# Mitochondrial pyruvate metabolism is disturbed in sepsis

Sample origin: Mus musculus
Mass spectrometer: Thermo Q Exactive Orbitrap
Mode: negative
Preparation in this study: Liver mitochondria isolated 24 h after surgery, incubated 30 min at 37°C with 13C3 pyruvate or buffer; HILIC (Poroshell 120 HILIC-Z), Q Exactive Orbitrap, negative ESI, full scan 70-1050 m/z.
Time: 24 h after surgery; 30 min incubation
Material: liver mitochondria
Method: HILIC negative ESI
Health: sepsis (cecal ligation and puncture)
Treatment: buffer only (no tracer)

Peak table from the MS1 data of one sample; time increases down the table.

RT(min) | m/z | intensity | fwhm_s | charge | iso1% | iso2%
31.30 | 341.278 | 5.7e5 | 14 | - | - | -
31.31 | 750.594 | 6.0e5 | 17 | - | - | -
31.31 | 454.352 | 5.4e5 | 19 | - | - | -
31.31 | 743.485 | 4.3e5 | 15 | - | - | -
31.31 | 383.254 | 4.2e5 | 23 | - | - | -
31.32 | 113.926 | 2.7e6 | 125 | - | - | -
31.32 | 609.479 | 2.3e6 | 11 | 1 | 18 | -
31.32 | 461.247 | 1.6e6 | 10 | - | - | -
31.33 | 116.921 | 6.1e6 | 125 | - | - | -
31.33 | 99.926 | 5.2e6 | 50 | - | - | -
31.33 | 132.923 | 4.8e6 | 45 | - | - | -
31.33 | 387.321 | 4.3e6 | 17 | 1 | 24 | -
31.33 | 131.944 | 3.3e6 | 145 | 1 | 9 | -
31.33 | 425.337 | 2.2e6 | 13 | - | - | -
31.33 | 341.267 | 1.9e6 | 11 | 1 | 29 | -
31.33 | 133.923 | 7.7e5 | 6 | - | - | -
31.33 | 607.541 | 6.4e5 | 5 | - | - | -
31.33 | 213.074 | 6.2e5 | 43 | - | - | -
31.33 | 259.235 | 5.8e5 | 14 | - | - | -
31.33 | 826.593 | 4.6e5 | 11 | - | - | -
31.34 | 923.500 | 3.3e6 | 10 | 1 | 57 | 17
31.34 | 749.592 | 1.2e6 | 14 | - | - | -
31.34 | 279.182 | 1.0e6 | 14 | - | - | -
31.34 | 269.284 | 7.0e5 | 9 | - | - | -
31.34 | 369.239 | 6.1e5 | 10 | - | - | -
31.34 | 311.167 | 5.7e5 | 21 | - | - | -
31.34 | 114.934 | 5.4e5 | 21 | - | - | -
31.34 | 279.190 | 4.6e5 | 4 | - | - | -
31.35 | 339.207 | 9.7e6 | 12 | 1 | 24 | 33
31.35 | 649.522 | 2.1e6 | 13 | 1 | 52 | -
31.35 | 493.364 | 2.0e6 | 11 | 1 | 35 | -
31.35 | 612.510 | 1.4e6 | 13 | - | - | -
31.35 | 403.156 | 9.4e5 | 11 | - | - | -
31.35 | 628.363 | 8.5e5 | 13 | - | - | -
31.35 | 259.232 | 7.6e5 | 3 | - | - | -
31.35 | 1034.771 | 6.8e5 | 13 | - | - | -
31.35 | 295.227 | 5.3e5 | 14 | - | - | -
31.35 | 278.599 | 4.9e5 | 10 | - | - | -
31.35 | 340.302 | 4.7e5 | 15 | - | - | -
31.35 | 278.224 | 4.5e5 | 10 | - | - | -
31.35 | 534.385 | 4.3e5 | 13 | - | - | -
31.35 | 795.515 | 7.3e6 | 21 | 1 | 54 | 16
31.35 | 635.507 | 3.7e6 | 13 | 1 | 46 | 16
31.35 | 367.242 | 1.5e6 | 28 | - | - | -
31.35 | 379.156 | 1.2e6 | 8 | - | - | -
31.35 | 98.939 | 1.0e6 | 53 | - | - | -
31.35 | 677.582 | 7.5e5 | 13 | - | - | -
31.35 | 426.340 | 6.5e5 | 12 | - | - | -
31.35 | 887.561 | 6.4e5 | 61 | - | - | -
31.35 | 562.482 | 5.5e5 | 11 | - | - | -
31.35 | 325.182 | 4.9e5 | 18 | - | - | -
31.35 | 441.285 | 4.6e5 | 13 | - | - | -
31.35 | 786.505 | 4.5e5 | 12 | - | - | -
31.35 | 319.226 | 4.4e5 | 15 | - | - | -
31.36 | 99.926 | 5.0e6 | 101 | - | - | -
31.36 | 101.934 | 2.1e6 | 138 | - | - | -
31.36 | 325.236 | 1.9e6 | 13 | 1 | 28 | -
31.36 | 117.919 | 1.6e6 | 103 | - | - | -
31.36 | 72.717 | 1.0e6 | 10 | - | - | -
31.36 | 361.233 | 9.8e5 | 17 | - | - | -
31.36 | 303.214 | 7.4e5 | 11 | - | - | -
31.36 | 212.069 | 5.5e5 | 31 | - | - | -
31.36 | 562.357 | 5.2e5 | 5 | - | - | -
31.37 | 339.299 | 1.8e6 | 14 | - | - | -
31.37 | 461.749 | 1.0e6 | 9 | 2 | 41 | -
31.37 | 304.227 | 9.0e5 | 4 | - | - | -
31.37 | 280.596 | 4.4e5 | 12 | - | - | -
31.38 | 772.519 | 7.2e6 | 20 | 1 | 30 | 6
31.38 | 821.521 | 3.9e6 | 30 | 1 | 23 | -
31.38 | 611.507 | 3.4e6 | 13 | - | - | -
31.38 | 91.060 | 5.8e5 | 26 | - | - | -
31.38 | 117.925 | 5.3e5 | 41 | - | - | -
31.38 | 1035.774 | 4.6e5 | 13 | - | - | -
31.38 | 277.877 | 4.5e5 | 12 | - | - | -
31.38 | 309.172 | 4.2e5 | 14 | - | - | -
31.39 | 762.506 | 3.7e6 | 119 | 1 | 51 | -
31.39 | 561.479 | 3.1e6 | 11 | - | - | -
31.39 | 389.234 | 1.1e6 | 14 | - | - | -
31.39 | 279.279 | 1.0e6 | 9 | - | - | -
31.39 | 210.059 | 5.9e5 | 4 | - | - | -
31.39 | 808.511 | 4.7e5 | 8 | - | - | -
31.40 | 279.244 | 2.0e6 | 11 | 1 | 21 | -
31.40 | 280.227 | 1.9e6 | 9 | - | - | -
31.40 | 110.976 | 1.6e6 | 121 | - | - | -
31.40 | 532.388 | 1.2e6 | 15 | 1 | 29 | -
31.40 | 381.258 | 9.7e5 | 22 | - | - | -
31.40 | 280.224 | 6.4e5 | 11 | - | - | -
31.40 | 279.110 | 6.2e5 | 5 | - | - | -
31.40 | 559.407 | 5.4e5 | 16 | - | - | -
31.40 | 279.867 | 5.1e5 | 10 | - | - | -
31.40 | 88.004 | 4.9e5 | 19 | - | - | -
31.40 | 483.326 | 4.8e5 | 14 | - | - | -
31.40 | 279.263 | 4.5e5 | 7 | - | - | -
31.40 | 811.529 | 4.5e5 | 113 | - | - | -
31.40 | 279.199 | 4.4e5 | 3 | - | - | -
31.41 | 556.433 | 9.9e5 | 17 | - | - | -
31.41 | 433.319 | 9.1e5 | 22 | - | - | -
31.41 | 265.147 | 4.8e5 | 31 | - | - | -
31.41 | 846.561 | 4.6e5 | 14 | - | - | -
31.42 | 455.420 | 6.5e5 | 23 | - | - | -
